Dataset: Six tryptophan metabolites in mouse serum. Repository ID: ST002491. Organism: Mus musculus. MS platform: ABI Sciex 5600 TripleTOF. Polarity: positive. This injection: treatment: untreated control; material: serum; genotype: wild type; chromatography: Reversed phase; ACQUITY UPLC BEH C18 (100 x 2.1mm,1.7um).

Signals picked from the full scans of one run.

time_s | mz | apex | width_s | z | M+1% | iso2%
1143 | 793.5694 | 6.7e2 | 19 | - | - | -
1143 | 349.1846 | 5.8e2 | 21 | - | - | -
1143 | 251.1826 | 5.1e2 | 40 | - | - | -
1143 | 575.9030 | 5.0e2 | 10 | - | - | -
1143 | 226.1807 | 4.0e2 | 48 | - | - | -
1143 | 338.2199 | 3.7e2 | 26 | - | - | -
1143 | 383.1828 | 3.7e2 | 36 | - | - | -
1143 | 195.1018 | 3.0e2 | 59 | - | - | -
1143 | 372.3625 | 3.0e2 | 26 | - | - | -
1145 | 850.5839 | 1.4e3 | 38 | - | - | -
1145 | 729.5943 | 1.1e3 | 17 | 1 | 38 | -
1145 | 842.5963 | 1.0e3 | 12 | - | - | -
1145 | 776.5671 | 9.5e2 | 21 | - | - | -
1145 | 184.0588 | 8.4e2 | 19 | - | - | -
1145 | 266.1745 | 7.1e2 | 26 | - | - | -
1145 | 313.1644 | 6.8e2 | 17 | - | - | -
1145 | 789.5556 | 6.7e2 | 33 | - | - | -
1145 | 436.2564 | 6.3e2 | 45 | - | - | -
1145 | 675.5441 | 5.6e2 | 14 | - | - | -
1145 | 329.1597 | 5.5e2 | 48 | - | - | -
1145 | 769.5582 | 5.5e2 | 33 | - | - | -
1145 | 452.2241 | 4.8e2 | 17 | - | - | -
1145 | 584.3335 | 4.5e2 | 50 | - | - | -
1145 | 319.2651 | 4.1e2 | 24 | - | - | -
1145 | 123.0987 | 4.0e2 | 40 | - | - | -
1145 | 421.2346 | 3.5e2 | 43 | - | - | -
1148 | 600.4033 | 1.1e3 | 14 | 1 | 57 | -
1148 | 410.2132 | 1.1e3 | 19 | - | - | -
1148 | 700.5749 | 1.1e3 | 14 | - | - | -
1148 | 775.5712 | 1.0e3 | 24 | - | - | -
1148 | 805.6254 | 7.9e2 | 21 | - | - | -
1148 | 568.3425 | 7.4e2 | 17 | - | - | -
1148 | 397.7563 | 7.4e2 | 36 | 2 | 56 | -
1148 | 443.3377 | 6.4e2 | 74 | - | - | -
1148 | 393.2977 | 5.8e2 | 48 | - | - | -
1148 | 485.3612 | 5.7e2 | 40 | - | - | -
1148 | 601.3399 | 5.2e2 | 14 | - | - | -
1148 | 511.3506 | 5.0e2 | 26 | - | - | -
1148 | 454.3006 | 4.8e2 | 21 | - | - | -
1148 | 357.1506 | 3.0e2 | 17 | - | - | -
1150 | 722.5596 | 1.1e3 | 29 | - | - | -
1150 | 60.0442 | 6.8e2 | 221 | - | - | -
1150 | 335.1276 | 6.6e2 | 38 | - | - | -
1150 | 395.2637 | 6.2e2 | 12 | - | - | -
1150 | 682.5638 | 6.2e2 | 19 | - | - | -
1150 | 373.2195 | 5.5e2 | 21 | - | - | -
1150 | 545.4042 | 5.1e2 | 17 | - | - | -
1150 | 368.1867 | 4.3e2 | 43 | - | - | -
1150 | 437.2401 | 3.7e2 | 26 | - | - | -
1150 | 401.3434 | 3.7e2 | 14 | - | - | -
1150 | 491.2792 | 3.1e2 | 24 | - | - | -
1152 | 269.2489 | 1.2e3 | 14 | - | - | -
1152 | 623.3208 | 7.7e2 | 43 | - | - | -
1152 | 408.3096 | 7.6e2 | 10 | - | - | -
1152 | 251.2383 | 6.2e2 | 12 | - | - | -
1152 | 217.1057 | 4.8e2 | 59 | - | - | -
1152 | 173.0789 | 2.8e2 | 19 | - | - | -
1155 | 209.9349 | 4.4e2 | 26 | - | - | -
1155 | 340.1716 | 3.4e2 | 14 | - | - | -
1155 | 223.9891 | 3.0e2 | 21 | - | - | -
1155 | 98.0008 | 1.5e2 | 17 | - | - | -
1157 | 387.2380 | 3.7e2 | 19 | - | - | -
1157 | 144.9830 | 3.0e2 | 19 | - | - | -
1159 | 61.0394 | 1.8e2 | 17 | - | - | -
1162 | 486.2815 | 4.0e2 | 12 | - | - | -
1162 | 357.1913 | 3.4e2 | 19 | - | - | -
1162 | 527.3078 | 3.2e2 | 17 | - | - | -
1162 | 293.1973 | 2.5e2 | 21 | - | - | -
1162 | 568.3373 | 2.2e2 | 17 | - | - | -
1164 | 367.3376 | 1.3e3 | 14 | 1 | 28 | -
1164 | 454.3084 | 4.5e2 | 17 | - | - | -
1164 | 299.1473 | 4.4e2 | 38 | - | - | -
1164 | 547.3477 | 3.0e2 | 14 | - | - | -
1164 | 393.2137 | 2.6e2 | 10 | - | - | -
1164 | 254.9157 | 2.5e2 | 17 | - | - | -
1164 | 499.3140 | 2.5e2 | 14 | - | - | -
1164 | 184.8854 | 1.9e2 | 24 | - | - | -
1167 | 126.9669 | 7.6e2 | 33 | - | - | -
1167 | 185.0790 | 3.2e2 | 14 | - | - | -
1167 | 138.9738 | 3.2e2 | 31 | - | - | -
1167 | 410.7627 | 3.0e2 | 12 | - | - | -
1167 | 459.2572 | 3.0e2 | 14 | - | - | -
1167 | 302.8030 | 2.1e2 | 10 | - | - | -
1167 | 286.8824 | 2.1e2 | 14 | - | - | -
1167 | 331.8843 | 1.6e2 | 12 | - | - | -
1167 | 78.9989 | 1.4e2 | 14 | - | - | -
1169 | 284.8367 | 5.9e2 | 21 | - | - | -
1169 | 348.7859 | 4.2e2 | 17 | - | - | -
1171 | 239.8901 | 6.2e2 | 26 | - | - | -
1171 | 212.8819 | 4.2e2 | 21 | - | - | -
1171 | 274.8589 | 4.0e2 | 29 | - | - | -
1171 | 286.8308 | 3.9e2 | 14 | - | - | -
1171 | 371.3209 | 1.4e2 | 12 | - | - | -
1174 | 213.8892 | 1.1e3 | 19 | - | - | -
1174 | 358.8129 | 1.1e3 | 14 | - | - | -
1174 | 434.7147 | 6.3e2 | 14 | - | - | -
1174 | 270.8879 | 5.1e2 | 24 | - | - | -
1174 | 420.7893 | 4.7e2 | 17 | - | - | -
1174 | 282.9121 | 3.9e2 | 24 | - | - | -
1174 | 282.8393 | 3.6e2 | 26 | - | - | -
1174 | 508.7150 | 3.5e2 | 17 | - | - | -
1174 | 278.8662 | 2.8e2 | 17 | - | - | -
1174 | 371.8388 | 2.6e2 | 17 | - | - | -
1174 | 332.2134 | 1.8e2 | 17 | - | - | -
1176 | 172.9773 | 7.7e2 | 31 | - | - | -
1176 | 83.4973 | 4.3e2 | 29 | - | - | -
1176 | 396.2636 | 4.0e2 | 12 | - | - | -
1176 | 390.2543 | 3.0e2 | 17 | - | - | -
1176 | 387.2023 | 3.0e2 | 21 | - | - | -
1176 | 479.7137 | 2.9e2 | 19 | - | - | -
1176 | 283.8287 | 2.6e2 | 19 | - | - | -
1176 | 356.8174 | 2.1e2 | 17 | - | - | -
1176 | 391.7883 | 1.8e2 | 19 | - | - | -
1178 | 109.9435 | 1.2e3 | 26 | - | - | -
1178 | 123.9649 | 1.1e3 | 24 | - | - | -
1178 | 95.9531 | 6.5e2 | 19 | - | - | -
1178 | 248.8605 | 4.8e2 | 33 | - | - | -
1178 | 413.7607 | 3.1e2 | 14 | - | - | -
1178 | 465.7887 | 2.5e2 | 19 | - | - | -
1178 | 237.8654 | 2.5e2 | 26 | - | - | -
1178 | 281.8304 | 2.4e2 | 17 | - | - | -
1178 | 390.7292 | 2.3e2 | 17 | - | - | -
1178 | 132.9642 | 2.1e2 | 19 | - | - | -
1178 | 55.0103 | 2.0e2 | 19 | - | - | -
1181 | 513.8205 | 8.6e2 | 19 | - | - | -
1181 | 90.4894 | 6.1e2 | 26 | - | - | -
1181 | 104.9582 | 5.0e2 | 26 | - | - | -
1181 | 236.8343 | 4.6e2 | 24 | - | - | -
1181 | 512.8244 | 4.5e2 | 14 | - | - | -
1181 | 127.4574 | 4.0e2 | 24 | - | - | -
1181 | 140.9629 | 3.6e2 | 14 | - | - | -
1181 | 419.7778 | 3.4e2 | 10 | - | - | -
1181 | 264.8723 | 2.9e2 | 14 | - | - | -
1181 | 335.7928 | 2.5e2 | 10 | - | - | -
1181 | 98.4484 | 2.0e2 | 24 | - | - | -
1181 | 433.7298 | 1.8e2 | 19 | - | - | -
1183 | 380.7931 | 9.1e2 | 17 | - | - | -
1183 | 347.8191 | 5.7e2 | 17 | - | - | -
1183 | 365.7931 | 4.4e2 | 17 | - | - | -
1183 | 396.7660 | 4.2e2 | 19 | - | - | -
1183 | 76.4862 | 3.9e2 | 33 | - | - | -
1183 | 482.7142 | 3.9e2 | 19 | - | - | -
1183 | 509.7149 | 2.6e2 | 19 | - | - | -
1183 | 79.9416 | 2.1e2 | 21 | - | - | -
1186 | 362.7890 | 3.4e2 | 24 | - | - | -
1186 | 384.7628 | 2.8e2 | 24 | - | - | -
1186 | 282.3355 | 1.8e2 | 17 | - | - | -
1188 | 496.7163 | 5.8e2 | 12 | - | - | -
1188 | 285.8939 | 3.2e2 | 19 | - | - | -
